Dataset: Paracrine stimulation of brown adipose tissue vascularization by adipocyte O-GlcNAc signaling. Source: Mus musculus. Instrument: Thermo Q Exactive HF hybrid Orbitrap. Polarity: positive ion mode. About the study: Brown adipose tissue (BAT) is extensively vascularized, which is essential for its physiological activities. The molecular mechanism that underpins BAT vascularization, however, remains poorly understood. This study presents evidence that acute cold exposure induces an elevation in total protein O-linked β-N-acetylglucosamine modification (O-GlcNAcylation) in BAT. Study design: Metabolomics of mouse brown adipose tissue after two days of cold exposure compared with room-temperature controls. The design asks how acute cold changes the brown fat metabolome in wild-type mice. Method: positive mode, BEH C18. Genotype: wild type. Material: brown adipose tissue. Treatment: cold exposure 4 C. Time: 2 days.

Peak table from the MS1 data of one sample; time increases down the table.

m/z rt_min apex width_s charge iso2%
258.206 8.46 1.7e6 3 1 -
181.159 8.46 1.5e6 3 1 -
184.986 8.46 1.4e6 98 - -
205.159 8.46 9.0e5 3 - -
325.132 8.46 8.7e5 3 - -
346.204 8.46 3.9e5 3 - -
278.248 8.47 3.0e6 5 1 -
277.120 8.47 5.5e5 3 - -
252.196 8.47 5.5e5 3 - -
398.326 8.47 6.4e5 3 1 -
263.201 8.48 7.3e5 3 1 -
300.290 8.49 4.8e5 4 - -
422.327 8.51 8.0e5 3 1 -
203.143 8.51 3.2e5 3 - -
269.248 8.52 4.4e5 3 - -
311.258 8.53 3.7e6 3 1 -
347.279 8.53 3.1e6 3 1 -
353.209 8.53 1.9e6 3 1 -
360.311 8.53 1.6e6 3 1 -
353.200 8.53 1.4e6 3 1 -
369.172 8.53 1.2e6 3 1 100
183.138 8.53 1.1e6 3 - -
201.149 8.53 9.7e5 3 - -
169.123 8.53 7.9e5 3 - -
615.387 8.53 7.7e5 2 - -
651.481 8.53 7.2e5 2 - -
261.221 8.53 6.9e5 3 - -
215.164 8.53 6.9e5 3 - -
165.128 8.53 6.7e5 3 - -
95.086 8.53 6.6e5 4 - -
187.133 8.53 6.2e5 3 - -
399.205 8.53 6.2e5 3 - -
145.123 8.53 6.1e5 3 - -
316.180 8.53 5.9e5 2 - -
368.175 8.53 5.6e5 3 - -
312.253 8.53 5.2e5 3 - -
371.211 8.53 4.9e5 2 - -
153.128 8.53 4.7e5 3 - -
167.143 8.53 4.2e5 3 - -
400.191 8.53 4.2e5 3 - -
123.117 8.53 4.1e5 3 - -
373.168 8.53 4.0e5 3 - -
135.117 8.53 3.9e5 3 - -
147.117 8.53 3.7e5 3 - -
329.269 8.53 3.7e5 2 - -
215.130 8.53 3.5e5 3 - -
369.249 8.53 3.5e5 3 - -
385.226 8.53 3.5e5 2 - -
84.307 8.53 3.3e5 3 - -
223.097 8.54 1.0e6 3 1 -
579.293 8.54 1.0e6 2 1 -
281.166 8.54 7.8e5 2 - -
342.300 8.54 4.1e5 3 - -
316.225 8.55 5.9e5 3 - -
259.191 8.56 9.8e5 6 - -
374.363 8.56 3.2e5 3 - -
267.172 8.57 8.2e5 3 - -
281.172 8.57 5.1e5 5 - -
288.253 8.58 1.0e6 3 1 -
415.212 8.58 5.1e5 3 - -
310.235 8.58 3.3e5 2 - -
140.962 8.59 2.6e6 6 - -
143.959 8.60 3.1e6 9 - -
161.012 8.60 2.0e6 43 - -
448.343 8.60 1.9e6 3 1 -
125.986 8.60 1.8e6 3 - -
200.201 8.60 1.6e6 2 - -
270.243 8.60 6.0e5 3 - -
110.009 8.60 4.2e5 88 - -
363.311 8.60 4.2e5 4 - -
324.217 8.61 4.1e6 3 1 8
579.294 8.61 2.9e6 2 1 -
317.115 8.61 1.7e6 3 1 -
163.039 8.61 1.3e6 3 - -
130.988 8.61 1.3e6 145 - -
442.353 8.61 1.2e6 6 1 -
181.050 8.61 1.1e6 3 - -
121.029 8.61 9.4e5 3 - -
363.112 8.61 7.8e5 3 - -
379.084 8.61 7.6e5 3 - -
285.167 8.61 7.4e5 3 - -
129.980 8.61 6.4e5 128 - -
381.084 8.61 6.4e5 3 - -
378.087 8.61 4.8e5 2 - -
197.581 8.61 4.5e5 2 - -
75.284 8.61 3.5e5 3 - -
347.134 8.61 3.3e5 4 - -
141.959 8.62 5.2e6 28 - -
298.274 8.62 5.0e6 3 1 -
286.311 8.62 8.4e5 3 1 -
263.237 8.62 6.3e5 5 1 -
598.409 8.62 3.9e5 3 - -
248.201 8.62 3.3e5 3 - -
277.216 8.63 7.6e5 5 1 -
251.201 8.63 5.5e5 3 - -
212.201 8.64 4.3e6 3 1 -
75.044 8.64 4.2e6 24 - -
98.961 8.64 1.5e6 104 - -
256.227 8.64 6.3e5 3 - -
244.227 8.64 3.5e5 3 - -
356.352 8.65 1.2e6 5 1 -
361.222 8.65 1.1e6 3 - -
234.183 8.65 9.4e5 3 - -
378.249 8.65 4.0e5 3 - -
383.204 8.66 1.4e6 3 1 -
328.321 8.66 7.7e5 3 1 -
227.201 8.66 7.2e5 3 - -
319.224 8.66 3.3e5 3 - -
177.164 8.66 3.2e5 3 - -
242.284 8.66 7.3e5 3 1 -
293.208 8.66 5.8e5 4 - -
285.242 8.66 4.5e5 4 - -
253.216 8.66 3.9e5 4 - -
125.986 8.67 1.7e6 5 1 -
271.227 8.67 7.2e5 4 1 -
265.177 8.67 7.1e5 4 1 -
273.185 8.67 6.9e5 3 1 -
284.153 8.67 3.8e5 3 - -
142.035 8.67 3.5e5 100 - -
278.248 8.68 4.5e6 5 - -
143.959 8.68 2.8e6 3 - -
284.258 8.68 8.4e5 3 - -
177.981 8.68 6.5e5 155 - -
186.981 8.68 5.5e5 104 - -
243.196 8.68 5.1e5 4 1 -
261.221 8.68 4.6e5 6 1 -
306.240 8.68 3.9e5 3 - -
221.085 8.69 6.6e5 3 - -
224.201 8.69 6.3e5 3 - -
163.061 8.69 4.5e5 3 - -
360.362 8.72 3.9e5 3 - -
143.959 8.73 2.7e6 7 - -
400.342 8.73 1.9e6 3 1 -
341.316 8.73 1.1e6 6 1 -
119.019 8.73 9.7e5 236 - -
279.251 8.73 8.5e5 6 - -
334.214 8.73 6.3e5 6 - -
424.342 8.73 5.3e5 2 - -
179.023 8.73 3.8e5 65 - -
140.962 8.75 2.8e6 12 - -
255.232 8.75 1.4e6 3 1 -
263.237 8.75 6.7e5 3 1 -
96.972 8.75 3.9e5 111 - -
212.201 8.75 3.6e5 3 - -
75.044 8.76 5.1e6 7 - -
283.206 8.76 3.4e5 2 - -
336.230 8.76 3.3e5 3 - -
301.216 8.77 3.9e6 3 1 -
341.209 8.77 1.4e6 3 1 -
219.175 8.77 8.8e5 3 1 -
314.305 8.78 6.7e5 3 1 -
75.044 8.79 4.9e6 2 - -
183.175 8.79 1.5e6 3 1 -
225.185 8.79 1.5e6 3 1 -
260.222 8.79 1.4e6 3 - -
207.175 8.79 9.5e5 3 - -
109.101 8.79 8.3e5 8 - -
165.164 8.79 8.3e5 3 - -
95.086 8.79 7.7e5 3 - -
327.148 8.79 7.4e5 3 - -
321.148 8.79 5.4e5 3 - -
367.190 8.79 3.8e5 3 - -
223.169 8.79 3.7e5 6 - -
389.172 8.79 3.2e5 3 - -
243.196 8.80 2.4e6 3 1 -
317.209 8.80 1.4e6 3 - -
189.164 8.80 3.5e5 3 - -
426.358 8.81 4.1e6 3 1 -
273.206 8.81 3.7e5 2 - -
310.238 8.82 4.5e6 3 1 -
315.193 8.82 2.3e6 3 1 -
107.049 8.82 2.1e6 3 - -
181.086 8.82 7.6e5 3 - -
280.263 8.84 4.0e6 3 1 -
143.959 8.84 2.7e6 25 - -
335.219 8.85 1.3e6 5 1 -
300.290 8.85 1.1e6 3 1 -
309.242 8.85 4.2e5 3 - -
271.227 8.85 3.7e5 4 - -
322.271 8.85 3.6e5 3 - -
312.253 8.85 3.5e5 3 - -
227.164 8.85 3.4e5 3 - -
295.227 8.86 3.8e6 3 1 -
277.216 8.86 1.3e6 3 1 14
444.368 8.86 6.4e5 3 1 -
252.196 8.86 3.6e5 3 - -
206.167 8.86 3.6e5 3 - -
141.959 8.87 4.8e6 5 - -
255.232 8.87 1.5e6 3 1 -
503.315 8.87 4.2e5 3 - -
237.221 8.87 3.4e5 3 - -
358.368 8.88 4.2e6 3 1 -
140.962 8.88 2.7e6 30 - -
227.201 8.88 3.9e5 3 - -
304.248 8.89 4.4e6 3 1 -
111.117 8.89 3.5e6 3 1 -
287.222 8.89 2.1e6 5 1 -
332.279 8.89 9.3e5 3 1 -
214.217 8.89 7.6e5 3 - -
101.096 8.90 2.8e6 16 - -
297.204 8.90 2.1e6 2 1 -
275.222 8.90 1.0e6 2 - -
257.211 8.90 6.3e5 2 - -
115.037 8.90 4.6e5 41 - -
403.233 8.92 4.2e6 3 1 -
425.215 8.92 3.7e6 3 1 -
253.216 8.92 7.3e5 3 - -
293.208 8.92 5.9e5 3 - -
492.309 8.92 5.8e5 3 1 -
353.163 8.92 5.6e5 3 - -
314.342 8.92 5.6e5 3 - -
329.159 8.92 5.2e5 2 - -
269.211 8.93 5.0e6 3 1 -
291.193 8.93 4.6e6 3 1 -
251.201 8.93 1.9e6 3 1 -
286.238 8.93 1.6e6 3 1 -
248.199 8.93 1.2e6 3 1 -
191.180 8.93 1.1e6 3 - -
209.190 8.93 7.9e5 3 - -
233.190 8.93 5.9e5 3 - -
172.988 8.93 4.9e5 101 - -
235.206 8.93 3.8e5 3 - -
238.217 8.93 3.3e5 4 - -
141.959 8.94 4.7e6 3 - -
225.185 8.95 9.6e5 2 - -
319.224 8.95 8.0e5 3 - -
270.316 8.95 8.0e5 3 - -
212.165 8.95 7.9e5 3 - -
207.175 8.95 5.8e5 3 - -
468.309 8.96 6.9e5 3 - -
405.261 8.96 3.6e5 2 - -
327.232 8.97 9.9e5 3 - -
367.224 8.97 4.3e5 3 - -
141.959 8.98 4.6e6 4 - -
161.012 8.98 2.2e6 35 - -
214.217 8.98 2.1e6 2 1 -
281.247 8.98 9.4e5 6 1 -
236.199 8.98 4.4e5 2 - -
343.224 8.99 4.6e6 3 1 -
388.394 8.99 1.0e6 4 1 -
285.221 8.99 4.8e5 3 - -
293.211 8.99 4.5e5 5 - -
359.189 8.99 4.3e5 3 - -
280.225 8.99 4.0e5 3 - -
518.325 9.00 1.1e6 4 - -
255.232 9.00 1.0e6 3 1 -
542.325 9.00 8.5e5 2 1 -
350.230 9.00 4.8e5 8 1 -
416.277 9.00 3.3e5 2 - -
150.113 9.01 3.4e6 40 - -
276.232 9.01 2.7e6 4 1 -
298.214 9.01 8.8e5 4 1 -
320.256 9.02 5.4e6 3 1 -
299.186 9.02 1.3e6 2 - -
325.162 9.02 1.2e6 2 - -
320.207 9.02 8.0e5 2 - -
317.196 9.02 5.5e5 2 - -
331.212 9.02 4.0e5 2 - -
336.230 9.02 3.7e5 3 - -
500.278 9.03 3.2e6 3 1 -
182.154 9.03 1.8e6 3 1 -
212.165 9.03 1.8e6 3 1 -
226.180 9.03 1.3e6 3 1 -
250.141 9.03 1.2e6 3 - -
173.985 9.03 1.1e6 156 - -
149.012 9.03 1.1e6 54 - -
476.278 9.03 9.5e5 3 1 -
134.997 9.03 9.4e5 59 - -
269.616 9.03 7.7e5 2 2 -
156.139 9.03 6.1e5 3 - -
177.007 9.03 5.9e5 65 - -
263.237 9.03 5.5e5 6 1 -
343.332 9.03 5.2e5 3 - -
205.144 9.03 4.7e5 3 - -
428.374 9.03 4.1e5 2 - -
204.136 9.03 3.8e5 3 - -
210.149 9.03 3.8e5 3 - -
150.113 9.04 3.7e6 5 - -
267.193 9.04 2.3e6 2 - -
227.201 9.04 1.2e6 3 1 -
209.190 9.04 6.1e5 3 - -
255.193 9.04 5.7e5 3 - -
197.152 9.04 5.2e5 3 - -
145.035 9.04 3.3e5 106 - -
141.959 9.05 4.6e6 5 - -
298.246 9.05 3.5e5 9 - -
175.988 9.05 3.3e5 65 - -
249.185 9.07 6.1e5 3 - -
271.167 9.07 5.3e5 3 - -
252.232 9.08 5.1e6 3 - -
101.096 9.08 4.5e6 11 - -
263.132 9.08 1.7e6 3 1 -
253.631 9.08 9.4e5 3 - -
207.175 9.08 9.2e5 3 - -
225.185 9.08 8.2e5 3 - -
348.287 9.08 8.0e5 5 1 -
281.105 9.08 7.0e5 3 - -
279.180 9.08 6.0e5 2 - -
295.158 9.08 5.6e5 2 - -
217.105 9.08 5.5e5 70 - -
281.142 9.08 4.8e5 3 - -
324.290 9.08 4.3e5 6 - -
173.079 9.08 4.2e5 79 - -
278.107 9.08 4.2e5 2 - -
134.118 9.09 2.6e6 72 - -
494.325 9.09 1.9e6 3 1 -
172.133 9.09 1.8e6 4 1 -
290.639 9.09 1.8e6 3 2 -
564.306 9.09 1.6e6 3 1 -
308.295 9.09 1.4e6 8 1 -
194.116 9.09 1.3e6 3 1 -
490.291 9.09 1.1e6 3 - -
279.232 9.09 1.1e6 6 - -
298.625 9.09 5.9e5 3 - -
214.217 9.09 5.3e5 2 - -
299.625 9.09 4.2e5 2 - -
266.639 9.09 4.0e5 3 - -
516.307 9.09 3.8e5 3 - -
282.650 9.09 3.2e5 3 - -
305.247 9.10 1.5e6 3 1 -
228.232 9.10 9.4e5 3 - -
353.266 9.10 7.0e5 3 - -
345.240 9.10 4.9e5 3 - -
295.227 9.10 3.8e5 5 - -
298.127 9.10 3.2e5 2 - -
274.214 9.11 4.2e6 3 - -
278.639 9.11 1.9e6 3 2 -
426.262 9.11 8.2e5 3 - -
286.625 9.11 7.0e5 4 2 -
287.625 9.11 4.2e5 3 - -
452.277 9.12 2.2e6 2 1 -
522.260 9.12 2.2e6 2 1 -
540.307 9.12 1.9e6 3 1 -
277.602 9.12 1.5e6 2 2 -
270.117 9.12 1.2e6 2 - -
276.232 9.12 1.1e6 10 - -
261.627 9.12 9.4e5 2 2 -
277.103 9.12 8.5e5 3 - -
278.602 9.12 8.0e5 2 - -
313.274 9.12 5.4e5 5 1 -
270.650 9.12 4.4e5 3 2 -
245.616 9.12 4.1e5 2 - -
144.981 9.12 3.5e5 187 - -
298.214 9.12 3.4e5 8 - -
297.242 9.13 1.6e6 9 - -
257.616 9.13 1.2e6 3 2 -
319.224 9.13 1.1e6 8 - -
321.240 9.13 8.6e5 3 - -
299.258 9.13 7.0e5 3 1 -
498.260 9.13 6.7e5 3 1 -
265.602 9.13 4.2e5 3 - -
286.127 9.13 4.1e5 3 1 -
164.985 9.14 5.4e5 34 - -
524.278 9.14 5.4e5 2 - -
316.285 9.14 5.3e5 3 - -
265.103 9.14 3.3e5 3 - -
134.118 9.15 2.7e6 12 - -
133.035 9.15 1.8e6 107 1 16
131.962 9.15 1.7e6 207 - -
163.988 9.15 5.0e5 39 - -
141.959 9.16 4.8e6 6 - -
150.113 9.16 3.9e6 6 - -
106.086 9.16 1.2e6 79 - -
239.201 9.16 3.4e5 3 - -
235.206 9.17 1.3e6 7 1 -
217.195 9.17 3.6e5 6 - -
205.195 9.17 3.5e5 2 - -
172.095 9.18 1.1e6 40 - -
140.068 9.18 5.1e5 28 - -
393.261 9.18 3.7e5 3 - -
317.209 9.18 3.6e5 3 - -
304.261 9.18 3.4e5 20 - -
271.158 9.19 1.7e6 2 - -
239.132 9.19 1.1e6 3 - -
283.263 9.19 1.0e6 4 1 -
255.232 9.19 9.5e5 3 - -
257.142 9.19 9.0e5 3 - -
296.131 9.19 7.3e5 2 - -
262.214 9.19 7.0e5 4 - -
185.115 9.19 6.7e5 46 - -
287.130 9.19 6.2e5 2 - -
285.137 9.19 6.0e5 2 - -
287.207 9.19 5.6e5 2 - -
286.134 9.19 5.4e5 2 - -
323.255 9.19 4.9e5 3 - -
330.157 9.19 4.8e5 2 - -
328.157 9.19 4.3e5 2 - -
169.120 9.19 3.7e5 36 - -
295.134 9.19 3.4e5 2 - -
319.157 9.19 3.3e5 2 - -
256.040 9.19 3.3e5 36 - -
516.307 9.20 3.8e6 3 1 -
266.639 9.20 2.8e6 3 2 -
240.232 9.20 2.5e6 4 - -
274.625 9.20 1.3e6 3 2 -
274.127 9.20 7.2e5 3 - -
104.107 9.20 6.6e5 4 - -
275.625 9.20 6.3e5 2 2 -
258.650 9.20 4.6e5 2 - -
293.247 9.20 7.5e5 3 - -
